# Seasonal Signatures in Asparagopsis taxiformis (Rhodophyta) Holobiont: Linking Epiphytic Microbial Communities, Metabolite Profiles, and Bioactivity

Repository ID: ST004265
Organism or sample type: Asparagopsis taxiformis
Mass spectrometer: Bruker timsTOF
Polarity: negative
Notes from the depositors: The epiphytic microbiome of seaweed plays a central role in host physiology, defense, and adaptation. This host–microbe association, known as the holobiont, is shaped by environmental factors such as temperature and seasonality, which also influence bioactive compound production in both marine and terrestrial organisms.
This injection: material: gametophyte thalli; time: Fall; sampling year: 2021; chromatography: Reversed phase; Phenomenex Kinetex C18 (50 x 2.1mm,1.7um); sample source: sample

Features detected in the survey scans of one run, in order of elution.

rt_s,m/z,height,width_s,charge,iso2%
346,512.6666,3.2e3,8,-,-
346,484.7297,2.9e3,6,-,-
346,514.6655,2.7e3,8,-,-
346,327.2003,2.3e3,19,-,-
346,510.6691,2.2e3,7,-,-
346,402.7474,1.5e3,12,-,-
347,460.6548,4.9e3,7,-,-
347,458.6567,4.8e3,8,-,-
347,294.7625,4.5e3,90,-,-
347,406.7422,3.8e3,6,-,-
347,524.6831,3.5e3,25,-,-
347,404.7449,2.7e3,8,-,-
347,532.6752,2.6e3,8,-,-
347,558.6547,2.0e3,7,-,-
347,456.6570,1.8e3,15,-,-
347,552.6160,1.4e3,6,-,-
348,556.6553,3.7e3,6,-,-
348,628.6444,3.5e3,21,-,-
348,408.8065,2.6e3,21,-,-
348,624.5820,2.6e3,6,-,-
348,554.6590,2.4e3,6,-,-
348,462.7851,2.4e3,10,-,-
348,172.9433,1.9e3,5,-,-
348,627.6486,1.8e3,16,-,-
348,678.4928,1.6e3,13,-,-
348,674.4974,1.6e3,14,-,-
350,626.5805,3.6e3,9,-,-
350,628.6946,3.4e3,10,-,-
350,240.9099,2.7e3,35,-,-
350,464.7839,2.6e3,10,-,-
350,626.6972,2.6e3,12,-,-
350,748.4364,2.5e3,6,-,-
350,630.6909,2.4e3,12,-,-
350,746.4369,2.2e3,5,-,-
350,750.4343,2.1e3,5,-,-
350,414.7500,1.7e3,4,-,-
351,228.8133,6.1e3,180,-,-
351,622.6502,4.2e3,18,-,-
351,623.6527,3.1e3,19,-,-
351,213.0040,2.0e3,4,-,-
351,636.5976,1.2e3,7,-,-
352,658.6018,5.2e3,8,-,-
352,574.6824,5.0e3,8,1,-
352,311.1865,4.5e3,7,-,-
352,578.6784,4.4e3,7,-,-
352,664.5961,4.3e3,10,-,-
352,466.6630,4.0e3,17,-,-
352,546.5905,3.7e3,11,-,-
352,548.5882,3.1e3,11,-,-
352,630.5743,3.0e3,7,-,-
352,406.8082,2.5e3,18,-,-
352,634.6044,2.4e3,14,-,-
352,408.8394,1.9e3,16,-,-
352,226.8340,1.1e3,7,-,-
353,580.6283,6.0e3,8,-,-
353,632.6085,5.3e3,9,-,-
353,468.6585,4.7e3,8,-,-
353,628.6140,4.5e3,8,-,-
353,444.6580,4.4e3,9,-,-
353,482.6903,4.4e3,7,-,-
353,322.8393,4.2e3,7,-,-
353,450.6520,4.0e3,9,-,-
353,486.6860,3.8e3,8,-,-
353,628.5765,3.5e3,10,-,-
353,400.7669,3.4e3,8,-,-
353,470.6557,2.8e3,7,-,-
353,406.7609,2.7e3,6,-,-
353,696.5874,2.4e3,12,-,-
353,592.5796,2.4e3,6,-,-
353,594.5777,2.3e3,8,-,-
353,324.8363,2.1e3,6,-,-
353,500.6999,2.0e3,4,-,-
353,380.7148,1.9e3,22,-,-
353,290.7666,1.8e3,78,-,-
353,488.6854,1.4e3,5,-,-
353,556.6710,1.2e3,10,-,-
354,568.5756,4.8e3,6,-,-
354,566.5775,3.7e3,5,-,-
354,570.5739,2.7e3,5,-,-
354,620.5879,2.4e3,5,-,-
354,100.9861,1.8e3,132,-,-
355,618.5874,2.9e3,5,-,-
355,616.5900,1.8e3,9,-,-
355,285.2075,1.7e3,9,-,-
355,606.6381,1.3e3,9,-,-
357,600.4975,4.1e3,6,-,-
357,498.7501,3.3e3,15,-,-
357,602.4954,3.1e3,5,-,-
357,500.7484,3.1e3,15,-,-
357,238.9120,2.0e3,42,-,-
357,654.5935,1.9e3,6,-,-
357,340.8488,1.8e3,5,-,-
358,590.6428,4.3e3,7,-,-
358,592.6409,4.3e3,6,-,-
358,582.7726,4.0e3,7,1,86
358,644.6043,2.8e3,10,-,-
358,494.8140,2.7e3,5,-,-
358,550.6808,1.9e3,16,-,-
358,472.7528,1.7e3,10,-,-
358,694.5888,1.6e3,11,-,-
